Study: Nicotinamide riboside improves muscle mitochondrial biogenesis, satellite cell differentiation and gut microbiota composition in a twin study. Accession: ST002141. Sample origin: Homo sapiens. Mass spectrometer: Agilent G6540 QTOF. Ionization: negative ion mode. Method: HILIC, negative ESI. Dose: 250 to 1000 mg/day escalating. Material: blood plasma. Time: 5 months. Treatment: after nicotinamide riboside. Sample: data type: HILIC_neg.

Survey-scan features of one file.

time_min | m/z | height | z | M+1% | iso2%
3.42 | 379.001 | 1.1e3 | - | - | -
3.42 | 687.002 | 1.1e3 | - | - | -
3.42 | 503.001 | 1.0e3 | - | - | -
3.42 | 568.997 | 9.8e2 | - | - | -
3.42 | 256.767 | 9.8e2 | - | - | -
3.42 | 680.995 | 9.6e2 | - | - | -
3.42 | 731.007 | 9.6e2 | - | - | -
3.42 | 571.000 | 9.3e2 | - | - | -
3.42 | 709.003 | 9.1e2 | - | - | -
3.42 | 745.001 | 9.1e2 | - | - | -
3.42 | 809.003 | 8.7e2 | - | - | -
3.42 | 795.009 | 8.5e2 | - | - | -
3.42 | 653.004 | 8.5e2 | - | - | -
3.42 | 630.422 | 8.1e2 | - | - | -
3.43 | 456.994 | 1.3e3 | - | - | -
3.43 | 344.990 | 1.2e3 | - | - | -
3.43 | 598.993 | 1.1e3 | - | - | -
3.43 | 671.002 | 1.1e3 | - | - | -
3.43 | 400.992 | 1.1e3 | - | - | -
3.43 | 292.989 | 1.0e3 | - | - | -
3.43 | 354.997 | 1.0e3 | - | - | -
3.43 | 594.998 | 1.0e3 | - | - | -
3.43 | 535.002 | 9.9e2 | - | - | -
3.43 | 743.005 | 9.7e2 | - | - | -
3.43 | 290.991 | 9.1e2 | - | - | -
3.43 | 620.993 | 9.1e2 | - | - | -
3.43 | 438.993 | 9.1e2 | - | - | -
3.43 | 549.002 | 9.1e2 | - | - | -
3.44 | 500.996 | 1.3e3 | - | - | -
3.44 | 550.993 | 1.2e3 | - | - | -
3.44 | 490.996 | 1.2e3 | - | - | -
3.44 | 588.996 | 1.2e3 | - | - | -
3.44 | 412.993 | 1.1e3 | - | - | -
3.44 | 602.999 | 1.1e3 | - | - | -
3.44 | 633.001 | 1.1e3 | - | - | -
3.44 | 378.995 | 1.0e3 | - | - | -
3.44 | 526.995 | 9.9e2 | - | - | -
3.44 | 631.000 | 9.9e2 | - | - | -
3.44 | 673.000 | 9.7e2 | - | - | -
3.44 | 558.997 | 9.6e2 | - | - | -
3.44 | 611.000 | 8.9e2 | - | - | -
3.44 | 823.006 | 8.1e2 | - | - | -
3.45 | 582.991 | 1.2e3 | - | - | -
3.45 | 508.993 | 1.2e3 | - | - | -
3.45 | 478.993 | 1.2e3 | - | - | -
3.45 | 480.999 | 1.1e3 | - | - | -
3.45 | 625.005 | 1.1e3 | - | - | -
3.45 | 422.995 | 1.1e3 | - | - | -
3.45 | 576.997 | 1.0e3 | - | - | -
3.45 | 533.002 | 9.9e2 | - | - | -
3.45 | 787.003 | 9.6e2 | - | - | -
3.45 | 348.998 | 9.4e2 | - | - | -
3.45 | 336.989 | 9.3e2 | - | - | -
3.45 | 753.005 | 8.6e2 | - | - | -
3.45 | 702.995 | 8.3e2 | - | - | -
3.45 | 844.999 | 8.1e2 | - | - | -
3.46 | 554.999 | 1.2e3 | - | - | -
3.46 | 390.994 | 1.2e3 | - | - | -
3.46 | 482.998 | 1.1e3 | - | - | -
3.46 | 444.993 | 1.1e3 | - | - | -
3.46 | 528.991 | 1.0e3 | - | - | -
3.46 | 512.991 | 1.0e3 | - | - | -
3.46 | 414.995 | 1.0e3 | - | - | -
3.46 | 733.002 | 9.2e2 | - | - | -
3.46 | 801.007 | 8.4e2 | - | - | -
3.47 | 548.998 | 1.2e3 | - | - | -
3.47 | 542.996 | 1.1e3 | - | - | -
3.47 | 729.003 | 1.1e3 | - | - | -
3.47 | 657.004 | 1.1e3 | - | - | -
3.47 | 316.993 | 1.0e3 | - | - | -
3.47 | 298.992 | 9.3e2 | - | - | -
3.47 | 524.995 | 9.1e2 | - | - | -
3.47 | 755.002 | 8.9e2 | - | - | -
3.47 | 627.002 | 8.7e2 | - | - | -
3.47 | 805.015 | 8.6e2 | - | - | -
3.47 | 272.998 | 8.4e2 | - | - | -
3.48 | 334.995 | 1.3e3 | - | - | -
3.48 | 565.004 | 1.2e3 | - | - | -
3.48 | 423.001 | 1.1e3 | - | - | -
3.48 | 284.999 | 1.0e3 | - | - | -
3.48 | 677.001 | 1.0e3 | - | - | -
3.48 | 705.001 | 1.0e3 | - | - | -
3.48 | 466.999 | 9.6e2 | - | - | -
3.48 | 701.005 | 9.1e2 | - | - | -
3.48 | 853.008 | 8.4e2 | - | - | -
3.48 | 781.003 | 8.3e2 | - | - | -
3.48 | 771.013 | 8.1e2 | - | - | -
3.48 | 228.992 | 8.1e2 | - | - | -
3.49 | 394.992 | 1.3e3 | - | - | -
3.49 | 454.994 | 1.2e3 | - | - | -
3.49 | 583.001 | 1.1e3 | - | - | -
3.49 | 532.996 | 1.1e3 | - | - | -
3.49 | 318.991 | 1.1e3 | - | - | -
3.49 | 338.996 | 1.0e3 | - | - | -
3.49 | 534.998 | 1.0e3 | - | - | -
3.49 | 783.004 | 1.0e3 | - | - | -
3.50 | 566.999 | 1.2e3 | - | - | -
3.50 | 694.999 | 1.2e3 | - | - | -
3.50 | 614.998 | 1.0e3 | - | - | -
3.50 | 636.998 | 9.7e2 | - | - | -
3.50 | 282.997 | 9.5e2 | - | - | -
3.50 | 411.000 | 8.8e2 | - | - | -
3.50 | 420.998 | 8.3e2 | - | - | -
3.50 | 258.765 | 8.3e2 | - | - | -
3.51 | 506.996 | 1.2e3 | - | - | -
3.51 | 384.995 | 1.2e3 | - | - | -
3.51 | 584.998 | 1.0e3 | - | - | -
3.51 | 579.001 | 1.0e3 | - | - | -
3.52 | 518.996 | 1.2e3 | - | - | -
3.52 | 514.997 | 1.1e3 | - | - | -
3.52 | 550.999 | 1.0e3 | - | - | -
3.52 | 250.994 | 9.1e2 | - | - | -
3.52 | 737.006 | 9.1e2 | - | - | -
3.52 | 236.980 | 8.8e2 | - | - | -
3.53 | 415.001 | 1.0e3 | - | - | -
3.53 | 558.994 | 1.0e3 | - | - | -
3.53 | 304.993 | 9.5e2 | - | - | -
3.53 | 665.003 | 9.0e2 | - | - | -
3.53 | 388.991 | 8.6e2 | - | - | -
3.53 | 843.007 | 8.3e2 | - | - | -
3.53 | 653.006 | 8.3e2 | - | - | -
3.54 | 590.998 | 1.2e3 | - | - | -
3.54 | 773.003 | 1.0e3 | - | - | -
3.54 | 417.001 | 9.9e2 | - | - | -
3.54 | 430.995 | 9.4e2 | - | - | -
3.54 | 749.011 | 8.3e2 | - | - | -
3.54 | 829.002 | 8.1e2 | - | - | -
3.56 | 362.993 | 1.0e3 | - | - | -
3.56 | 458.989 | 1.0e3 | - | - | -
3.56 | 517.001 | 9.9e2 | - | - | -
3.56 | 677.014 | 8.8e2 | - | - | -
3.56 | 394.986 | 8.8e2 | - | - | -
3.56 | 775.002 | 8.5e2 | - | - | -
3.57 | 336.994 | 1.1e3 | - | - | -
3.57 | 382.996 | 1.0e3 | - | - | -
3.57 | 681.003 | 9.7e2 | - | - | -
3.57 | 365.006 | 8.1e2 | - | - | -
3.58 | 342.988 | 1.3e3 | - | - | -
3.58 | 544.996 | 1.1e3 | - | - | -
3.58 | 582.997 | 1.0e3 | - | - | -
3.59 | 452.998 | 1.3e3 | - | - | -
3.59 | 691.002 | 9.9e2 | - | - | -
3.59 | 661.001 | 9.6e2 | - | - | -
3.59 | 881.001 | 8.3e2 | - | - | -
3.59 | 825.007 | 8.1e2 | - | - | -
3.60 | 252.991 | 9.8e2 | - | - | -
3.60 | 496.993 | 9.5e2 | - | - | -
3.60 | 266.992 | 8.8e2 | - | - | -
3.60 | 274.994 | 8.7e2 | - | - | -
3.61 | 598.998 | 1.1e3 | - | - | -
3.61 | 586.997 | 1.1e3 | - | - | -
3.61 | 623.000 | 1.1e3 | - | - | -
3.61 | 528.999 | 1.1e3 | - | - | -
3.61 | 566.990 | 1.0e3 | - | - | -
3.61 | 478.997 | 1.0e3 | - | - | -
3.61 | 644.999 | 9.3e2 | - | - | -
3.61 | 799.004 | 8.9e2 | - | - | -
3.61 | 651.005 | 8.3e2 | - | - | -
3.61 | 667.000 | 8.1e2 | - | - | -
3.62 | 423.001 | 1.2e3 | - | - | -
3.62 | 294.989 | 1.1e3 | - | - | -
3.62 | 492.996 | 1.1e3 | - | - | -
3.62 | 336.989 | 1.1e3 | - | - | -
3.62 | 286.980 | 1.0e3 | - | - | -
3.62 | 592.998 | 9.7e2 | - | - | -
3.62 | 497.000 | 9.5e2 | - | - | -
3.62 | 331.000 | 9.3e2 | - | - | -
3.62 | 664.997 | 8.1e2 | - | - | -
3.63 | 572.996 | 1.2e3 | - | - | -
3.63 | 262.994 | 1.1e3 | - | - | -
3.63 | 711.004 | 9.6e2 | - | - | -
3.63 | 442.995 | 8.3e2 | - | - | -
3.64 | 438.997 | 1.2e3 | - | - | -
3.64 | 455.006 | 1.2e3 | - | - | -
3.64 | 610.999 | 1.1e3 | - | - | -
3.64 | 400.993 | 1.1e3 | - | - | -
3.64 | 432.999 | 1.0e3 | - | - | -
3.64 | 476.996 | 9.4e2 | - | - | -
3.64 | 724.998 | 9.2e2 | - | - | -
3.64 | 688.995 | 9.0e2 | - | - | -
3.64 | 526.998 | 8.9e2 | - | - | -
3.64 | 763.004 | 8.8e2 | - | - | -
3.64 | 767.003 | 8.8e2 | - | - | -
3.64 | 793.008 | 8.2e2 | - | - | -
3.65 | 426.988 | 1.3e3 | - | - | -
3.65 | 564.998 | 1.2e3 | - | - | -
3.65 | 226.992 | 1.2e3 | - | - | -
3.65 | 705.002 | 1.1e3 | - | - | -
3.65 | 626.997 | 9.6e2 | - | - | -
3.65 | 859.002 | 8.7e2 | - | - | -
3.65 | 713.004 | 8.3e2 | - | - | -
3.66 | 518.999 | 1.2e3 | - | - | -
3.66 | 538.996 | 1.0e3 | - | - | -
3.66 | 637.002 | 1.0e3 | - | - | -
3.66 | 436.998 | 9.7e2 | - | - | -
3.66 | 649.001 | 9.7e2 | - | - | -
3.66 | 579.007 | 9.4e2 | - | - | -
3.66 | 619.003 | 9.2e2 | - | - | -
3.66 | 413.002 | 9.1e2 | - | - | -
3.66 | 284.994 | 9.0e2 | - | - | -
3.66 | 699.003 | 8.9e2 | - | - | -
3.67 | 537.002 | 1.2e3 | - | - | -
3.67 | 258.999 | 9.9e2 | - | - | -
3.67 | 723.004 | 9.9e2 | - | - | -
3.67 | 612.995 | 9.4e2 | - | - | -
3.67 | 228.990 | 9.3e2 | - | - | -
3.67 | 298.995 | 9.1e2 | - | - | -
3.67 | 500.993 | 9.1e2 | - | - | -
3.67 | 733.000 | 8.9e2 | - | - | -
3.67 | 412.995 | 8.8e2 | - | - | -
3.67 | 739.001 | 8.7e2 | - | - | -
3.67 | 863.003 | 8.2e2 | - | - | -
3.67 | 334.990 | 8.2e2 | - | - | -
3.68 | 547.000 | 1.1e3 | - | - | -
3.68 | 415.002 | 8.4e2 | - | - | -
3.69 | 406.996 | 1.2e3 | - | - | -
3.69 | 403.004 | 1.1e3 | - | - | -
3.69 | 596.992 | 1.0e3 | - | - | -
3.70 | 474.994 | 1.1e3 | - | - | -
3.70 | 522.998 | 1.1e3 | - | - | -
3.70 | 398.994 | 9.8e2 | - | - | -
3.70 | 286.987 | 9.4e2 | - | - | -
3.70 | 811.006 | 9.1e2 | - | - | -
3.70 | 751.008 | 9.0e2 | - | - | -
3.70 | 823.001 | 8.7e2 | - | - | -
3.70 | 305.002 | 8.5e2 | - | - | -
3.71 | 218.989 | 1.3e3 | - | - | -
3.71 | 652.997 | 1.2e3 | - | - | -
3.71 | 400.989 | 1.1e3 | - | - | -
3.71 | 380.998 | 1.1e3 | - | - | -
3.71 | 609.002 | 9.6e2 | - | - | -
3.71 | 563.002 | 9.4e2 | - | - | -
3.71 | 677.006 | 8.7e2 | - | - | -
3.72 | 300.993 | 1.3e3 | - | - | -
3.72 | 402.996 | 1.2e3 | - | - | -
3.72 | 487.006 | 9.7e2 | - | - | -
3.72 | 616.998 | 9.6e2 | - | - | -
3.72 | 647.001 | 9.5e2 | - | - | -
3.72 | 721.003 | 9.2e2 | - | - | -
3.72 | 607.005 | 8.5e2 | - | - | -
3.72 | 364.992 | 8.2e2 | - | - | -
3.72 | 779.003 | 8.2e2 | - | - | -
3.73 | 570.998 | 9.1e2 | - | - | -
3.73 | 715.008 | 8.9e2 | - | - | -
3.73 | 594.997 | 8.3e2 | - | - | -
3.74 | 186.104 | 1.3e3 | - | - | -
3.74 | 388.995 | 1.0e3 | - | - | -
3.74 | 442.992 | 1.0e3 | - | - | -
3.74 | 306.995 | 9.9e2 | - | - | -
3.74 | 354.992 | 9.8e2 | - | - | -
3.74 | 733.009 | 9.0e2 | - | - | -
3.74 | 562.994 | 8.8e2 | - | - | -
3.74 | 468.988 | 8.8e2 | - | - | -
3.74 | 693.001 | 8.1e2 | - | - | -
3.75 | 488.993 | 1.2e3 | - | - | -
3.75 | 392.986 | 1.1e3 | - | - | -
3.75 | 727.005 | 1.0e3 | - | - | -
3.75 | 338.996 | 1.0e3 | - | - | -
3.76 | 520.999 | 9.4e2 | - | - | -
3.76 | 643.004 | 8.4e2 | - | - | -
3.77 | 408.990 | 1.2e3 | - | - | -
3.77 | 713.003 | 9.7e2 | - | - | -
3.77 | 480.994 | 9.0e2 | - | - | -
3.78 | 756.999 | 9.0e2 | - | - | -
3.78 | 502.991 | 8.5e2 | - | - | -
3.78 | 797.002 | 8.1e2 | - | - | -
3.79 | 386.993 | 1.3e3 | - | - | -
3.79 | 659.001 | 1.0e3 | - | - | -
3.79 | 272.996 | 8.1e2 | - | - | -
3.80 | 683.001 | 1.0e3 | - | - | -
3.80 | 788.999 | 8.4e2 | - | - | -
3.81 | 372.996 | 1.2e3 | - | - | -
3.81 | 719.001 | 9.5e2 | - | - | -
3.81 | 280.987 | 9.4e2 | - | - | -
3.81 | 759.001 | 8.1e2 | - | - | -
3.82 | 581.000 | 1.3e3 | - | - | -
3.82 | 344.988 | 1.2e3 | - | - | -
3.82 | 366.992 | 1.1e3 | - | - | -
3.82 | 404.994 | 1.1e3 | - | - | -
3.82 | 725.007 | 9.8e2 | - | - | -
3.82 | 526.992 | 9.6e2 | - | - | -
3.82 | 707.006 | 9.0e2 | - | - | -
3.82 | 226.992 | 8.6e2 | - | - | -
3.83 | 230.988 | 1.1e3 | - | - | -
3.83 | 476.997 | 1.1e3 | - | - | -
3.83 | 544.993 | 1.1e3 | - | - | -
3.83 | 584.996 | 1.1e3 | - | - | -
3.83 | 278.989 | 8.6e2 | - | - | -
3.84 | 530.999 | 1.2e3 | - | - | -
3.84 | 386.990 | 1.2e3 | - | - | -
3.84 | 340.998 | 1.0e3 | - | - | -
3.84 | 314.993 | 9.9e2 | - | - | -
3.84 | 622.994 | 9.2e2 | - | - | -
3.84 | 284.996 | 8.9e2 | - | - | -
3.84 | 638.998 | 8.7e2 | - | - | -
3.84 | 674.996 | 8.5e2 | - | - | -
3.85 | 256.986 | 1.2e3 | - | - | -
3.85 | 400.991 | 1.2e3 | - | - | -
3.85 | 452.994 | 1.1e3 | - | - | -
3.85 | 811.005 | 1.0e3 | - | - | -
3.85 | 362.990 | 1.0e3 | - | - | -
3.85 | 571.001 | 9.4e2 | - | - | -
3.85 | 242.989 | 9.4e2 | - | - | -
3.85 | 238.994 | 9.2e2 | - | - | -
3.86 | 418.987 | 1.1e3 | - | - | -
3.86 | 498.999 | 1.1e3 | - | - | -
3.86 | 379.001 | 1.1e3 | - | - | -
3.86 | 646.992 | 1.0e3 | - | - | -
3.86 | 863.006 | 8.8e2 | - | - | -
3.86 | 608.992 | 8.2e2 | - | - | -
3.87 | 833.005 | 1.0e3 | - | - | -
3.87 | 631.002 | 9.8e2 | - | - | -
3.87 | 446.997 | 9.3e2 | - | - | -
3.87 | 240.991 | 8.8e2 | - | - | -
3.87 | 781.003 | 8.5e2 | - | - | -
3.87 | 690.994 | 8.4e2 | - | - | -
3.87 | 699.004 | 8.2e2 | - | - | -
3.88 | 466.997 | 1.1e3 | - | - | -
3.89 | 264.994 | 1.3e3 | - | - | -
3.89 | 334.993 | 1.1e3 | - | - | -
3.89 | 729.000 | 1.0e3 | - | - | -
3.89 | 691.001 | 1.0e3 | - | - | -
3.89 | 569.002 | 8.8e2 | - | - | -
3.89 | 676.998 | 8.1e2 | - | - | -
3.90 | 332.998 | 1.3e3 | - | - | -
3.90 | 368.997 | 1.2e3 | - | - | -
3.90 | 532.995 | 1.2e3 | - | - | -
3.90 | 180.990 | 1.0e3 | - | - | -
3.90 | 438.993 | 9.9e2 | - | - | -
3.90 | 731.000 | 9.4e2 | - | - | -
3.90 | 552.997 | 9.3e2 | - | - | -
3.90 | 888.989 | 8.6e2 | - | - | -
3.90 | 510.994 | 8.2e2 | - | - | -
3.90 | 675.005 | 8.1e2 | - | - | -
3.91 | 434.997 | 1.3e3 | - | - | -
3.91 | 430.995 | 1.0e3 | - | - | -
3.92 | 481.003 | 1.2e3 | - | - | -
3.92 | 454.995 | 1.2e3 | - | - | -
3.92 | 564.995 | 1.1e3 | - | - | -
3.92 | 476.989 | 1.0e3 | - | - | -
3.92 | 578.998 | 9.5e2 | - | - | -
3.92 | 639.002 | 8.8e2 | - | - | -
3.92 | 739.001 | 8.2e2 | - | - | -
3.93 | 218.987 | 1.3e3 | - | - | -
3.93 | 522.994 | 1.3e3 | - | - | -
3.93 | 554.997 | 1.2e3 | - | - | -
3.93 | 590.994 | 1.0e3 | - | - | -
3.93 | 296.999 | 1.0e3 | - | - | -
3.93 | 524.999 | 9.4e2 | - | - | -
3.95 | 400.996 | 1.1e3 | - | - | -
3.95 | 416.997 | 1.1e3 | - | - | -
3.95 | 488.998 | 1.1e3 | - | - | -
3.95 | 478.999 | 1.0e3 | - | - | -
3.95 | 424.993 | 9.8e2 | - | - | -
3.95 | 736.999 | 9.0e2 | - | - | -
3.95 | 366.989 | 8.8e2 | - | - | -
3.95 | 703.000 | 8.4e2 | - | - | -
3.96 | 604.998 | 1.3e3 | - | - | -
3.96 | 614.995 | 1.2e3 | - | - | -
3.96 | 468.996 | 1.2e3 | - | - | -
3.96 | 550.994 | 1.1e3 | - | - | -
3.96 | 599.005 | 1.0e3 | - | - | -
3.96 | 434.994 | 1.0e3 | - | - | -
3.96 | 484.991 | 8.8e2 | - | - | -
3.97 | 394.990 | 1.2e3 | - | - | -
3.97 | 1033.989 | 1.2e3 | - | - | -
3.97 | 338.992 | 1.1e3 | - | - | -
3.97 | 777.005 | 1.1e3 | - | - | -
3.97 | 346.994 | 1.0e3 | - | - | -
3.97 | 877.004 | 8.8e2 | - | - | -
3.97 | 835.003 | 8.4e2 | - | - | -
3.98 | 306.996 | 1.0e3 | - | - | -
3.98 | 582.996 | 9.7e2 | - | - | -
3.98 | 548.995 | 9.0e2 | - | - | -
3.98 | 665.003 | 8.6e2 | - | - | -
3.98 | 622.999 | 8.3e2 | - | - | -
3.99 | 247.001 | 1.1e3 | - | - | -
3.99 | 402.993 | 1.1e3 | - | - | -
3.99 | 382.999 | 1.1e3 | - | - | -
3.99 | 417.003 | 9.9e2 | - | - | -
3.99 | 595.000 | 9.3e2 | - | - | -
3.99 | 562.997 | 9.3e2 | - | - | -
3.99 | 334.989 | 9.2e2 | - | - | -
3.99 | 571.000 | 9.1e2 | - | - | -
3.99 | 509.004 | 8.6e2 | - | - | -
3.99 | 528.992 | 8.4e2 | - | - | -
3.99 | 765.004 | 8.4e2 | - | - | -
4.00 | 444.987 | 1.1e3 | - | - | -
4.00 | 529.000 | 1.0e3 | - | - | -
4.00 | 348.994 | 9.9e2 | - | - | -
4.00 | 722.999 | 8.9e2 | - | - | -
4.01 | 426.993 | 1.2e3 | - | - | -
4.01 | 432.992 | 1.1e3 | - | - | -
4.01 | 534.997 | 1.1e3 | - | - | -
4.01 | 625.005 | 1.0e3 | - | - | -
4.01 | 669.002 | 1.0e3 | - | - | -
4.01 | 635.003 | 9.7e2 | - | - | -
4.01 | 280.985 | 9.6e2 | - | - | -
4.01 | 410.988 | 9.3e2 | - | - | -
4.01 | 286.994 | 9.0e2 | - | - | -
